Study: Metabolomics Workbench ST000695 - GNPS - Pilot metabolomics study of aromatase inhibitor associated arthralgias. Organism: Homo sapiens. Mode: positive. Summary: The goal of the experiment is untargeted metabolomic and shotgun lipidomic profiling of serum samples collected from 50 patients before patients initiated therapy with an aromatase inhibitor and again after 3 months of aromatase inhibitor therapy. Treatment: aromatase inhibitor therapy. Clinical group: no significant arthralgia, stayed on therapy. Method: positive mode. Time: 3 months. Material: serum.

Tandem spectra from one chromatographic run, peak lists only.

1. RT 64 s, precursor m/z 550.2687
Strong (>10%): m/z 550.2731 533.2709 105.0694 477.1723 265.1108 533.3824
Weak (<10%): m/z 505.2074 505.2272 119.0493 449.1405 399.1765 533.1615 515.3832 533.2079 477.1483 541.8890 385.1612 449.1614

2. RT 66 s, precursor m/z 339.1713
Strong (>10%): m/z 283.1074 158.9964 227.0476 219.0201 98.9768 256.9709 185.1301
Weak (<10%): m/z 57.0718 278.9642 114.9622 322.2536 219.0484 159.0292 128.0582

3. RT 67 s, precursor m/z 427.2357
Strong (>10%): m/z 427.2348 59.0638
Weak (<10%): m/z 232.9948 410.2761 324.3306 321.2334

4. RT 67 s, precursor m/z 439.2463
Strong (>10%): m/z 119.0862 258.9388 256.9601 214.9536 422.3588 239.1383 421.3572 403.3178 133.0660
Weak (<10%): m/z 261.1076 163.1148

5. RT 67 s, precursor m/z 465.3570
Strong (>10%): m/z 133.0667 405.1693 195.0357 447.3352 337.1674 333.2424 195.1333 429.3325 401.3390
Weak (<10%): m/z 123.1159

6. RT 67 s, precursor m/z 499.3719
Strong (>10%): m/z 499.3707 490.8573 59.0541
Weak (<10%): m/z 101.1146 147.1022 133.0847 100.1173 131.1074 115.1120

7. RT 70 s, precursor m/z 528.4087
Strong (>10%): m/z 528.4058 493.3853 511.4037 511.3810 475.3724
Weak (<10%): m/z 457.3628 371.2315 511.3586 387.2515 133.0832 279.2327 177.1111 89.0606 439.3622 395.3518 327.2013 483.2390 429.3645

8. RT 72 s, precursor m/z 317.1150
Strong (>10%): m/z 317.1129 300.2592 256.9654 282.2435 236.2455
Weak (<10%): m/z 282.2527 256.2598 246.2272 98.9777 154.9347 95.0871 137.1275 110.1064 59.0638 164.1473 136.9284 300.2151 69.0770

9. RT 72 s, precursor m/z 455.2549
Strong (>10%): m/z 59.0632 455.2525
Weak (<10%): m/z 419.3625 394.9933 446.8254 437.3563 335.1690 374.9808 374.9999

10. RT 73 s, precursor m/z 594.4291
Strong (>10%): m/z 594.4338 532.2654 585.9193 159.1372 577.2780
Weak (<10%): m/z 115.1177 195.0324 279.1594 351.2570 89.0609 534.0918 534.1603 59.0529 196.0408 101.0976 133.0888 292.7210 263.2267

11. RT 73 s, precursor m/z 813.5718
Strong (>10%): m/z 813.5681 398.2026 399.2086
Weak (<10%): m/z 398.3267 397.2006 400.2095 618.1744 85.0690 417.1520 417.1742 400.1945 203.1636 399.3289 177.1163 619.1897 290.8502 264.1371 453.2985

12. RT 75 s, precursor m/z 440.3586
Strong (>10%): m/z 440.3542 423.3313 273.1514 283.1740 133.0663 89.0620
Weak (<10%): m/z 289.1410 279.1530 423.2137 423.3069 133.0886 115.0757 423.3492 139.0759 405.2837 185.1874 271.1317 229.2131

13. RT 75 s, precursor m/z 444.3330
Strong (>10%): m/z 444.3288 427.3022 315.1780 399.1984 133.0859 209.1141
Weak (<10%): m/z 165.0919 121.0657 277.2169 399.2423 271.1559 233.1900 135.0707 57.0741 399.2577 233.2163 89.0615 217.1811

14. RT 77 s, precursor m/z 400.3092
Strong (>10%): m/z 400.3130 249.1124 271.1546 133.0654 383.2777 233.1173 383.1797 151.0756 231.1016 121.0653 165.0911 383.2024
Weak (<10%): m/z 89.0617 133.0857 300.1734 187.1101 339.9677 365.2962

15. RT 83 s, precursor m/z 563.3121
Strong (>10%): m/z 563.3126 479.1978
Weak (<10%): m/z 546.2265 526.3357 104.1059 104.1146 544.3497

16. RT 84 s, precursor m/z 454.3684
Strong (>10%): m/z 454.3749 283.1734 437.3502 133.0860 89.0600
Weak (<10%): m/z 177.1137 401.3171 149.0255 418.3755 101.0626 283.2161 195.1312

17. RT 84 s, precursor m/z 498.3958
Strong (>10%): m/z 498.3995 327.1993 481.3789
Weak (<10%): m/z 133.0873 89.0624 177.1126 283.1876 372.9643 221.1389 291.2467 239.1579 481.4095 463.3546 316.9073 481.3421 445.3492 453.2363 385.0092

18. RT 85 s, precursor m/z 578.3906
Strong (>10%): m/z 520.3405 578.3941 184.0730
Weak (<10%): m/z 451.1623 502.3274 561.2773 104.1073 395.1040

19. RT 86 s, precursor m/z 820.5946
Strong (>10%): m/z 820.5977 542.3217 635.3851
Weak (<10%): m/z 803.3099 483.2470 817.9627 803.5597 133.0856 177.1119 353.2133 397.2421 803.6107 520.3477 265.1638 433.1335 518.3267 89.0600 221.1409

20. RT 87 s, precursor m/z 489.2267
Strong (>10%): m/z 489.2248 59.0635 472.2720 249.1088
Weak (<10%): m/z 310.1714 120.0900 472.3299 133.0648 416.2191 250.1138 134.0678 119.0855 472.4066 195.0387 237.0865 454.3914 416.1998 295.1212

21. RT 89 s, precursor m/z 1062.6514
Strong (>10%): m/z 1062.6544 542.3172 543.3276
Weak (<10%): m/z 521.3336 834.4791 1026.6837 1026.6501 544.3284 104.1092 483.2442 592.3303 520.3403 542.5154 566.3394 774.2537 567.3309 520.3795 507.2474

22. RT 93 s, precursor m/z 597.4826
Strong (>10%): m/z 597.4820 580.1665 59.0633 524.1037
Weak (<10%): m/z 535.2822 494.1035 334.1767 550.1506 195.0358 523.1071 219.1707 184.0740 416.1458 555.2056 267.1664 403.1954 517.3372 496.3645

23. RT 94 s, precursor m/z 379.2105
Strong (>10%): m/z 326.2343 362.2667 344.2267 214.9547 362.2580 319.1800 308.2193 149.0220
Weak (<10%): m/z 251.2010 195.0348 232.0818 217.0165 116.9685 76.0423

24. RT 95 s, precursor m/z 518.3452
Strong (>10%): m/z 459.2464 313.2737 146.9821
Weak (<10%): m/z 104.1078 86.0967 415.2204 257.2475

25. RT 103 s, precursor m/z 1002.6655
Strong (>10%): m/z 1002.6572 991.6667 496.3395
Weak (<10%): m/z 518.3189 534.2971 478.3279 754.9973 459.2509 510.3615 599.4254 104.1068 184.0703 497.3300 519.3226 479.3311 498.3301 748.3000 924.5424

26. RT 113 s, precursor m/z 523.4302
Strong (>10%): m/z 184.0737 505.3473 185.0766 104.1080
Weak (<10%): m/z 105.1108 124.9998 340.2927 86.0981 521.6807 446.2738

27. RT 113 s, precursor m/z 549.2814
Strong (>10%): m/z 59.0634 184.0752 532.1963 195.0358 491.2249 490.2356 185.0764 490.2536 493.2136 489.2071 437.2058
Weak (<10%): m/z 162.9538 119.0859 532.2727 504.3291 435.1664 437.1815 505.3581

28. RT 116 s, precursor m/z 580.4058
Strong (>10%): m/z 522.3547 580.4077 184.0740
Weak (<10%): m/z 504.3434 104.1078 563.4161

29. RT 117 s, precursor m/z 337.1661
Strong (>10%): m/z 337.1656 170.9940 151.0979 320.2879 319.1936 152.1024
Weak (<10%): m/z 335.1525 165.0146 199.0237 156.9793 179.0348 185.0097 253.0726 225.0413 122.9714 239.0587 89.0607 302.2883

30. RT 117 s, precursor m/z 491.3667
Strong (>10%): m/z 435.1697 229.0020 491.3684 183.0426
Weak (<10%): m/z 379.1024 165.0306 117.0117 147.0206 211.1301 215.0794 417.1600 159.0179 275.2033 239.1581 297.2393 135.0210
